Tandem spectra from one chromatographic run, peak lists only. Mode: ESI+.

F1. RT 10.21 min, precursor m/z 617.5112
269.2389 <2%> / 331.9396 <2%> / 351.9502 <1%> / 353.9459 <2%> / 365.2353 <1%> /
393.9647 <2%> / 413.9682 <2%> / 455.9819 <3%> / 457.9768 <1%> / 475.9879 <3%> /
477.9858 <5%> / 540.0030 <11%> / 558.0081 <3%> / 614.5568 <2%> / 614.6115 <1%> /
615.1360 <2%> / 615.4979 <3%> / 615.5724 <2%> / 617.5116 <100%>

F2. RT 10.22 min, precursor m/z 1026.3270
239.0809 <8%> / 299.0516 <14%> / 355.0603 <25%> / 371.0932 <8%> / 429.0808 <12%> /
433.0693 <12%> / 467.0988 <26%> / 468.1028 <9%> / 507.0915 <23%> / 508.0917 <11%> /
509.0905 <9%> / 541.1189 <100%> / 542.1185 <58%> / 543.1175 <38%> / 544.1145 <8%> /
581.1118 <9%> / 615.1424 <28%> / 616.1395 <19%> / 617.1372 <12%> / 1022.2258 <10%> /
1023.2252 <28%> / 1024.2222 <19%>

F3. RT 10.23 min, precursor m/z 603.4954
105.0420 <1%> / 147.0423 <1%> / 269.2322 <1%> / 365.2328 <1%> / 600.4556 <1%> /
600.5482 <4%> / 601.4622 <1%> / 601.5527 <3%> / 603.4955 <100%>

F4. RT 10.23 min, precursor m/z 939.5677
503.2415 <4%> / 514.2342 <9%> / 515.2319 <4%> / 553.2206 <3%> / 558.2234 <3%> /
567.2242 <3%> / 568.2339 <2%> / 570.2158 <4%> / 570.2510 <2%> / 573.2444 <4%> /
574.2550 <2%> / 585.2452 <4%> / 586.2468 <4%> / 617.2740 <3%> / 629.2383 <100%> /
630.2396 <42%> / 631.2428 <13%> / 660.2552 <2%> / 661.2642 <24%> / 662.2649 <8%> /
663.2601 <2%> / 939.5642 <61%>

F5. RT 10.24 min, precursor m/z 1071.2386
433.0697 <15%> / 467.0977 <25%> / 468.1007 <11%> / 469.0980 <7%> / 507.0906 <40%> /
508.0951 <16%> / 509.0902 <7%> / 541.1183 <100%> / 542.1196 <50%> / 543.1182 <28%> /
544.1164 <10%> / 581.1125 <17%> / 582.1151 <8%> / 615.1393 <34%> / 616.1387 <18%> /
617.1385 <13%> / 1003.2509 <78%> / 1004.2504 <82%> / 1005.2499 <69%> / 1006.2498 <35%> /
1007.2469 <15%> / 1008.2470 <7%>

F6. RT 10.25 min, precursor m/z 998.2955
223.0479 <14%> / 281.0390 <11%> / 284.9980 <12%> / 297.0721 <9%> / 299.0507 <30%> /
300.0510 <8%> / 341.0085 <10%> / 355.0615 <100%> / 356.0618 <34%> / 357.0593 <19%> /
359.0201 <32%> / 360.0205 <10%> / 361.0188 <6%> / 371.0931 <48%> / 372.0937 <17%> /
373.0881 <11%> / 429.0833 <38%> / 430.0834 <14%> / 431.0819 <8%> / 445.1146 <19%> /
446.1158 <7%> / 503.1043 <7%>

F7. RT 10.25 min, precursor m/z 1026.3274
239.0815 <9%> / 281.0414 <9%> / 299.0527 <16%> / 355.0619 <23%> / 356.0636 <12%> /
359.0196 <14%> / 371.0938 <15%> / 429.0812 <16%> / 430.0840 <8%> / 433.0692 <11%> /
467.0976 <29%> / 468.0979 <13%> / 507.0923 <25%> / 508.0912 <16%> / 541.1182 <100%> /
542.1187 <51%> / 543.1185 <34%> / 581.1128 <9%> / 615.1412 <34%> / 616.1396 <18%> /
1023.2189 <13%> / 1024.2190 <8%>

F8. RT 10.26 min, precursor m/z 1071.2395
433.0689 <12%> / 434.0733 <5%> / 467.0980 <26%> / 468.0984 <8%> / 469.0963 <6%> /
507.0916 <42%> / 508.0926 <18%> / 509.0903 <10%> / 541.1190 <100%> / 542.1190 <48%> /
543.1168 <31%> / 544.1174 <9%> / 581.1107 <12%> / 582.1144 <7%> / 615.1396 <30%> /
616.1393 <16%> / 617.1396 <10%> / 1003.2515 <78%> / 1004.2532 <69%> / 1005.2499 <62%> /
1006.2518 <38%> / 1007.2492 <14%>

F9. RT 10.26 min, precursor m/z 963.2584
149.0234 <31%> / 167.0348 <28%> / 221.0680 <30%> / 225.0266 <34%> / 239.0802 <58%> /
281.0391 <37%> / 299.0507 <100%> / 300.0516 <23%> / 301.0500 <17%> / 341.0087 <22%> /
355.0618 <87%> / 356.0617 <28%> / 357.0595 <14%> / 359.0196 <67%> / 360.0201 <18%> /
361.0180 <16%> / 415.0304 <24%> / 416.0312 <15%> / 429.0837 <51%> / 430.0855 <21%> /
431.0824 <18%> / 503.1042 <23%>

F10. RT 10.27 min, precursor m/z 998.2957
223.0480 <15%> / 281.0389 <11%> / 284.9980 <13%> / 297.0716 <8%> / 299.0505 <31%> /
300.0516 <9%> / 341.0089 <11%> / 355.0617 <100%> / 356.0625 <35%> / 357.0601 <19%> /
359.0203 <34%> / 360.0214 <11%> / 361.0188 <7%> / 371.0934 <49%> / 372.0939 <17%> /
373.0883 <10%> / 429.0831 <36%> / 430.0840 <15%> / 431.0821 <8%> / 445.1156 <17%> /
446.1157 <7%> / 503.1045 <6%>

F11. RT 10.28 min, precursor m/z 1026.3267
225.0268 <10%> / 239.0806 <15%> / 299.0503 <19%> / 355.0598 <27%> / 356.0610 <10%> /
359.0193 <13%> / 429.0833 <13%> / 430.0832 <9%> / 433.0727 <9%> / 467.0994 <23%> /
468.0996 <10%> / 507.0915 <30%> / 508.0934 <11%> / 541.1178 <100%> / 542.1200 <43%> /
543.1177 <31%> / 544.1182 <11%> / 581.1140 <10%> / 615.1385 <31%> / 616.1399 <17%> /
617.1384 <13%> / 1023.2240 <13%>

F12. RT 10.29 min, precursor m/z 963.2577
149.0232 <24%> / 167.0356 <25%> / 221.0685 <31%> / 225.0274 <37%> / 239.0803 <63%> /
240.0823 <14%> / 281.0392 <34%> / 299.0501 <100%> / 300.0523 <27%> / 301.0471 <17%> /
341.0100 <24%> / 355.0617 <80%> / 356.0624 <21%> / 357.0585 <14%> / 359.0202 <73%> /
360.0202 <21%> / 361.0198 <14%> / 415.0303 <29%> / 416.0317 <15%> / 429.0829 <46%> /
430.0845 <21%> / 503.1030 <15%>

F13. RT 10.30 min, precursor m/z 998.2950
223.0475 <15%> / 225.0277 <6%> / 281.0385 <12%> / 284.9977 <13%> / 297.0707 <9%> /
299.0511 <31%> / 300.0517 <7%> / 341.0092 <12%> / 355.0618 <100%> / 356.0623 <33%> /
357.0599 <19%> / 359.0204 <34%> / 360.0215 <11%> / 361.0180 <7%> / 371.0934 <49%> /
372.0944 <17%> / 373.0879 <10%> / 429.0835 <38%> / 430.0848 <16%> / 431.0822 <8%> /
445.1147 <17%> / 446.1161 <7%>

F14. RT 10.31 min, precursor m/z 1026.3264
239.0790 <7%> / 299.0520 <12%> / 355.0619 <17%> / 356.0628 <9%> / 429.0798 <13%> /
433.0717 <9%> / 467.0991 <24%> / 468.1003 <13%> / 507.0924 <29%> / 508.0926 <8%> /
541.1190 <100%> / 542.1210 <48%> / 543.1176 <31%> / 544.1211 <12%> / 581.1136 <10%> /
582.1163 <8%> / 615.1402 <29%> / 616.1439 <17%> / 617.1386 <11%> / 1022.2287 <7%> /
1023.2213 <15%> / 1024.2205 <11%>

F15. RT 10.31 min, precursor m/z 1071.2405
433.0693 <12%> / 434.0718 <6%> / 467.0962 <22%> / 468.1003 <10%> / 507.0909 <39%> /
508.0929 <15%> / 509.0903 <11%> / 541.1194 <100%> / 542.1208 <51%> / 543.1165 <28%> /
544.1182 <11%> / 581.1101 <16%> / 582.1140 <6%> / 615.1396 <27%> / 616.1408 <19%> /
617.1386 <11%> / 1003.2525 <73%> / 1004.2522 <68%> / 1005.2523 <62%> / 1006.2509 <34%> /
1007.2495 <18%> / 1008.2463 <6%>

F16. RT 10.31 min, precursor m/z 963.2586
149.0224 <13%> / 167.0347 <22%> / 221.0677 <23%> / 225.0272 <30%> / 239.0806 <68%> /
240.0814 <12%> / 281.0393 <27%> / 282.0401 <12%> / 299.0515 <100%> / 300.0503 <23%> /
301.0461 <11%> / 341.0083 <23%> / 344.9661 <15%> / 355.0618 <71%> / 356.0627 <28%> /
357.0591 <13%> / 359.0210 <49%> / 360.0196 <20%> / 415.0344 <23%> / 429.0836 <48%> /
430.0828 <23%> / 431.0822 <14%>

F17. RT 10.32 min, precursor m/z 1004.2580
223.0485 <30%> / 284.9979 <14%> / 299.0504 <45%> / 300.0522 <21%> / 301.0518 <18%> /
355.0611 <100%> / 356.0619 <85%> / 357.0610 <88%> / 358.0614 <33%> / 359.0206 <38%> /
359.0573 <13%> / 360.0186 <25%> / 361.0172 <24%> / 371.0931 <41%> / 372.0966 <37%> /
373.0899 <33%> / 429.0836 <30%> / 430.0813 <26%> / 431.0829 <29%> / 432.0819 <15%> /
447.1107 <21%> / 1004.2521 <42%>

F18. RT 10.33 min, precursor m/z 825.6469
281.2360 <1%> / 309.2707 <1%> / 355.0571 <1%> / 549.2548 <1%> / 550.2485 <1%> /
822.6756 <1%> / 825.6465 <100%>

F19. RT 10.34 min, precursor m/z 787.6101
142.9158 <7%> / 144.9113 <1%> / 309.2694 <2%> / 563.4662 <1%> / 633.3699 <1%> /
678.3462 <1%> / 783.6241 <1%> / 784.6287 <2%> / 785.0436 <1%> / 785.2062 <1%> /
785.5813 <1%> / 785.6302 <1%> / 787.6096 <100%>

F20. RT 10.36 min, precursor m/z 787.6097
124.0605 <1%> / 142.9158 <5%> / 175.0173 <1%> / 309.2704 <2%> / 483.3505 <1%> /
563.4641 <1%> / 597.3868 <1%> / 633.3734 <1%> / 649.4407 <1%> / 679.3649 <1%> /
713.3369 <1%> / 715.3284 <1%> / 749.3130 <1%> / 783.6367 <4%> / 784.1975 <1%> /
784.6314 <4%> / 784.8775 <1%> / 785.5708 <2%> / 787.6094 <100%>

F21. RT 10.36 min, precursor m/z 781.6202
142.9155 <1%> / 331.2547 <1%> / 778.6270 <1%> / 778.7005 <1%> / 779.5684 <1%> /
779.6672 <1%> / 781.6193 <100%>

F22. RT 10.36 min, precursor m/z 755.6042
284.2585 <2%> / 285.2563 <1%> / 684.6319 <1%> / 685.6481 <1%> / 751.6126 <2%> /
752.6115 <20%> / 753.4822 <4%> / 753.6166 <7%> / 755.6042 <100%>

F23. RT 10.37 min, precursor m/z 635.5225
379.1846 <1%> / 445.3640 <1%> / 632.5380 <3%> / 633.1496 <5%> / 633.4474 <3%> /
633.5316 <2%> / 635.5230 <100%>

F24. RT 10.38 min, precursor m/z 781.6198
649.4579 <1%> / 779.5269 <1%> / 781.6199 <100%>

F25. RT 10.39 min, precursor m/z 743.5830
309.2695 <3%> / 325.1676 <1%> / 461.3992 <1%> / 739.5972 <2%> / 740.1031 <1%> /
740.4958 <1%> / 740.6018 <2%> / 741.6074 <1%> / 741.7200 <1%> / 743.5833 <100%>

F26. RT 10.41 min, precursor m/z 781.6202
355.0554 <1%> / 778.6103 <1%> / 779.5281 <1%> / 779.5943 <1%> / 781.6204 <100%>

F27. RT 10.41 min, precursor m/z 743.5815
309.2706 <1%> / 740.6025 <2%> / 741.6085 <1%> / 743.5833 <100%>

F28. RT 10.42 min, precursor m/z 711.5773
439.1974 <1%> / 495.2636 <2%> / 496.2634 <1%> / 551.3261 <2%> / 552.3304 <1%> /
607.3873 <2%> / 608.3928 <1%> / 663.4563 <1%> / 707.5868 <1%> / 708.1671 <1%> /
708.5869 <6%> / 709.1708 <1%> / 709.5886 <2%> / 711.5764 <100%>

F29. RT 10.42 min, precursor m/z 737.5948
287.2252 <1%> / 311.2721 <1%> / 331.2533 <2%> / 666.4673 <1%> / 734.5952 <1%> /
734.6553 <1%> / 735.4827 <1%> / 735.6144 <1%> / 737.5923 <100%>

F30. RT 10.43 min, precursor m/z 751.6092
548.4739 <1%> / 684.6442 <1%> / 748.6602 <2%> / 749.6077 <1%> / 751.6100 <100%>

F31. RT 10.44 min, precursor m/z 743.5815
299.0479 <1%> / 309.2684 <2%> / 739.5989 <1%> / 740.6024 <3%> / 740.7211 <1%> /
741.6099 <1%> / 743.5822 <100%>

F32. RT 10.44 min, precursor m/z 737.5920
734.6348 <1%> / 735.5487 <1%> / 735.5949 <1%> / 737.5928 <100%>

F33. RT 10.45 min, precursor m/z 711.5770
309.2646 <1%> / 495.2518 <2%> / 496.2652 <1%> / 551.3259 <2%> / 552.3323 <1%> /
663.4419 <1%> / 664.4615 <1%> / 707.5850 <1%> / 708.1658 <2%> / 708.4050 <1%> /
708.5862 <13%> / 708.7440 <1%> / 709.1616 <2%> / 709.4636 <1%> / 709.5912 <4%> /
711.5760 <100%>

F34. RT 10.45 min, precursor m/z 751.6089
283.2439 <1%> / 684.3599 <1%> / 684.6314 <1%> / 685.6607 <1%> / 748.5743 <1%> /
749.5446 <2%> / 749.6015 <1%> / 751.6097 <100%>

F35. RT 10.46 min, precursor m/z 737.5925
737.5922 <100%>

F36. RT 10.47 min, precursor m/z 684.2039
73.0165 <13%> / 149.0227 <19%> / 167.0354 <18%> / 221.0672 <31%> / 225.0268 <47%> /
239.0800 <42%> / 240.0797 <14%> / 281.0383 <12%> / 284.9965 <15%> / 299.0508 <28%> /
341.0077 <43%> / 355.0605 <60%> / 356.0632 <22%> / 357.0575 <13%> / 359.0194 <100%> /
360.0205 <33%> / 361.0179 <20%> / 429.0821 <72%> / 430.0833 <36%> / 431.0811 <21%> /
681.5658 <75%> / 682.5702 <35%>

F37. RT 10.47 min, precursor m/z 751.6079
161.1128 <1%> / 504.2445 <1%> / 680.4614 <1%> / 684.6476 <1%> / 748.5922 <1%> /
749.4919 <1%> / 749.5873 <1%> / 749.6270 <2%> / 751.6096 <100%>

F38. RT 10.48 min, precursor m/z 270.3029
84.0570 <3%> / 97.0735 <4%> / 102.1012 <4%> / 158.1694 <3%> / 184.1887 <4%> /
186.2037 <38%> / 187.2055 <3%> / 214.1571 <3%> / 226.2335 <11%> / 227.2374 <4%> /
254.2349 <4%> / 268.2451 <3%> / 270.3030 <100%>

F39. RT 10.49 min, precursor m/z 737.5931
736.6819 <1%> / 737.5938 <100%> / 737.7142 <1%>

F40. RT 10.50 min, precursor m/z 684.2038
149.0231 <21%> / 167.0348 <21%> / 221.0689 <21%> / 225.0282 <29%> / 239.0798 <43%> /
240.0802 <12%> / 284.9972 <17%> / 299.0509 <28%> / 300.0506 <10%> / 341.0097 <41%> /
342.0093 <14%> / 355.0610 <64%> / 356.0616 <19%> / 357.0586 <10%> / 359.0197 <100%> /
360.0211 <35%> / 361.0187 <23%> / 429.0827 <62%> / 430.0845 <26%> / 431.0828 <15%> /
681.5676 <51%> / 682.5693 <23%>

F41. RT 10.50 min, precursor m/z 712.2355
225.0296 <5%> / 299.0489 <4%> / 429.0828 <5%> / 496.2632 <6%> / 551.3293 <8%> /
552.3428 <7%> / 708.5845 <100%> / 708.7576 <7%> / 709.1649 <14%> / 709.4822 <5%> /
709.5870 <77%> / 710.1660 <6%> / 710.5953 <31%>

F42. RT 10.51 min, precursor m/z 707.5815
225.0256 <1%> / 283.2498 <1%> / 299.0492 <1%> / 357.0558 <1%> / 495.2619 <1%> /
551.3239 <2%> / 552.3342 <1%> / 607.3868 <2%> / 637.4037 <3%> / 638.4121 <1%> /
663.4579 <2%> / 664.4487 <1%> / 704.4940 <1%> / 705.1357 <5%> / 705.4476 <1%> /
705.4964 <1%> / 705.5596 <1%> / 707.5806 <100%>

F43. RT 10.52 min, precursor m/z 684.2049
73.0161 <13%> / 149.0229 <21%> / 167.0352 <22%> / 207.0160 <11%> / 221.0689 <21%> /
225.0268 <34%> / 239.0805 <45%> / 240.0807 <11%> / 284.9978 <21%> / 299.0504 <27%> /
341.0085 <41%> / 342.0100 <13%> / 355.0616 <58%> / 356.0615 <22%> / 359.0203 <100%> /
360.0197 <33%> / 361.0187 <20%> / 429.0832 <64%> / 430.0836 <26%> / 431.0841 <16%> /
681.5665 <25%> / 682.5679 <13%>

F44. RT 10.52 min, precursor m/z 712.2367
359.0214 <3%> / 495.2593 <6%> / 496.2726 <6%> / 497.2719 <3%> / 552.3237 <4%> /
664.4507 <5%> / 708.5879 <100%> / 709.1597 <20%> / 709.4559 <3%> / 709.5889 <73%> /
710.1676 <6%> / 710.5965 <16%>

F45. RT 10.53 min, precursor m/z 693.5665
690.1600 <6%> / 690.5682 <1%> / 691.1597 <7%> / 691.4566 <1%> / 691.5552 <1%> /
693.5665 <100%>

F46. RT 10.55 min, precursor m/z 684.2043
73.0157 <10%> / 147.0438 <9%> / 149.0233 <19%> / 167.0354 <17%> / 221.0690 <21%> /
225.0272 <32%> / 239.0805 <37%> / 284.9978 <21%> / 299.0505 <25%> / 341.0087 <40%> /
342.0097 <10%> / 355.0616 <57%> / 356.0616 <20%> / 359.0202 <100%> / 360.0199 <33%> /
361.0181 <16%> / 418.9894 <9%> / 429.0826 <52%> / 430.0830 <20%> / 431.0807 <15%> /
681.5657 <15%> / 682.5703 <8%>

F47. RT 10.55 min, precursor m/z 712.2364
299.0567 <6%> / 429.0886 <5%> / 430.0786 <5%> / 551.3298 <6%> / 665.4697 <5%> /
708.5834 <100%> / 709.1553 <12%> / 709.5868 <93%> / 709.7403 <4%> / 710.1636 <12%> /
710.5896 <31%>

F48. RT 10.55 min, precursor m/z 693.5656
690.1612 <2%> / 691.1566 <2%> / 693.5657 <100%>

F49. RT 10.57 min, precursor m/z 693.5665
693.5660 <100%>

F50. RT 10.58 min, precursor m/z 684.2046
73.0157 <14%> / 149.0213 <14%> / 219.1591 <16%> / 221.0678 <25%> / 225.0270 <41%> /
239.0795 <44%> / 284.9983 <16%> / 299.0500 <24%> / 309.2670 <13%> / 341.0086 <35%> /
342.0067 <14%> / 355.0614 <56%> / 356.0598 <17%> / 359.0208 <100%> / 360.0222 <21%> /
361.0197 <18%> / 400.9767 <12%> / 429.0843 <64%> / 430.0813 <26%> / 431.0801 <17%> /
681.5635 <50%> / 682.5676 <25%>

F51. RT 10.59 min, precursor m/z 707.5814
495.2604 <2%> / 551.3347 <2%> / 553.3402 <2%> / 607.3868 <3%> / 608.4166 <1%> /
637.4103 <3%> / 663.4318 <1%> / 663.4738 <1%> / 664.4553 <1%> / 704.7013 <1%> /
705.1299 <4%> / 705.5806 <1%> / 707.5812 <100%>

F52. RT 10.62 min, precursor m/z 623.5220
274.9184 <1%> / 288.9184 <1%> / 289.9349 <1%> / 331.9453 <2%> / 334.9322 <1%> /
353.9482 <1%> / 365.2385 <1%> / 393.9651 <2%> / 413.9721 <2%> / 415.9673 <2%> /
455.9825 <3%> / 457.9805 <1%> / 475.9875 <2%> / 477.9831 <5%> / 540.0036 <13%> /
541.0095 <3%> / 558.0103 <4%> / 620.4389 <1%> / 620.5287 <2%> / 620.5864 <2%> /
621.5322 <1%> / 623.5219 <100%>

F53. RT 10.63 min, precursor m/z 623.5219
125.9651 <1%> / 245.9233 <1%> / 287.9356 <1%> / 289.9374 <1%> / 289.9968 <1%> /
331.9464 <2%> / 351.9536 <1%> / 393.9643 <3%> / 413.9719 <2%> / 415.9661 <2%> /
455.9802 <2%> / 457.9816 <1%> / 475.9898 <4%> / 477.9840 <4%> / 478.9917 <1%> /
540.0030 <11%> / 541.0162 <1%> / 558.0132 <4%> / 620.5322 <2%> / 621.4101 <1%> /
621.5253 <1%> / 623.5219 <100%>

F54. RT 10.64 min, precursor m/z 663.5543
284.2504 <1%> / 495.2656 <1%> / 661.4528 <1%> / 661.5532 <1%> / 663.5542 <100%>

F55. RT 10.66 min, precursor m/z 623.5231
191.9404 <1%> / 287.9384 <1%> / 289.9295 <1%> / 331.9435 <2%> / 351.9526 <1%> /
353.9449 <1%> / 393.9627 <4%> / 395.9580 <1%> / 413.9692 <3%> / 414.9649 <1%> /
415.9669 <2%> / 455.9820 <4%> / 457.9756 <2%> / 475.9927 <4%> / 477.9869 <5%> /
478.9843 <2%> / 540.0055 <18%> / 558.0161 <7%> / 620.4356 <1%> / 620.5355 <5%> /
621.5358 <2%> / 623.5226 <100%>

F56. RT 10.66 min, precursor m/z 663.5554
119.0614 <1%> / 661.5406 <2%> / 663.5544 <100%>

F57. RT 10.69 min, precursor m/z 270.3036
83.0562 <2%> / 102.1046 <2%> / 186.2019 <31%> / 187.2075 <2%> / 226.2377 <18%> /
227.2405 <3%> / 270.3026 <100%>

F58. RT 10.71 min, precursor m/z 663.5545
397.2184 <1%> / 551.3321 <2%> / 591.5731 <1%> / 660.4180 <1%> / 661.4676 <1%> /
661.5293 <2%> / 661.5679 <1%> / 663.5539 <100%>

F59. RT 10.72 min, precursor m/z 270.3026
83.0581 <2%> / 102.1020 <3%> / 103.1053 <2%> / 186.2020 <32%> / 226.2363 <27%> /
227.2409 <5%> / 230.1237 <2%> / 270.3025 <100%>

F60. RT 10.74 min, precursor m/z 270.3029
85.0702 <3%> / 111.0884 <3%> / 170.1669 <3%> / 184.1921 <5%> / 186.2034 <39%> /
213.1463 <3%> / 226.2394 <21%> / 227.2419 <6%> / 254.2338 <3%> / 268.2467 <2%> /
270.3040 <100%>

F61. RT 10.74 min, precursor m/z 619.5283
229.9711 <1%> / 289.9355 <2%> / 291.9273 <2%> / 311.9333 <1%> / 331.9466 <3%> /
333.9396 <2%> / 334.9236 <1%> / 342.3064 <2%> / 351.9581 <1%> / 353.9427 <1%> /
373.9671 <2%> / 393.9670 <5%> / 413.9723 <2%> / 414.9611 <2%> / 455.9831 <5%> /
475.9824 <4%> / 477.9861 <9%> / 540.0019 <27%> / 558.0134 <9%> / 616.5840 <2%> /
617.5974 <1%> / 619.5273 <100%>

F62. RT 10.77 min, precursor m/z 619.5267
289.9325 <2%> / 290.9200 <1%> / 311.9369 <1%> / 331.9447 <2%> / 334.9200 <1%> /
342.3079 <1%> / 349.9573 <1%> / 351.9475 <2%> / 393.9613 <3%> / 413.9754 <3%> /
415.9635 <4%> / 455.9810 <5%> / 457.9870 <1%> / 475.9932 <6%> / 477.9852 <5%> /
478.9726 <1%> / 540.0040 <17%> / 540.9994 <1%> / 558.0144 <6%> / 617.5092 <3%> /
617.5843 <2%> / 619.5281 <100%>

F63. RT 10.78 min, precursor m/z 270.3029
83.0552 <5%> / 102.1009 <7%> / 184.1928 <4%> / 186.2033 <29%> / 187.2052 <3%> /
226.2376 <21%> / 227.2413 <4%> / 254.2393 <4%> / 270.3025 <100%>

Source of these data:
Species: Cyanobacteria
Mass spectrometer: maXis
Method: C18 reversed phase, ESI, maXis Q-TOF
Title: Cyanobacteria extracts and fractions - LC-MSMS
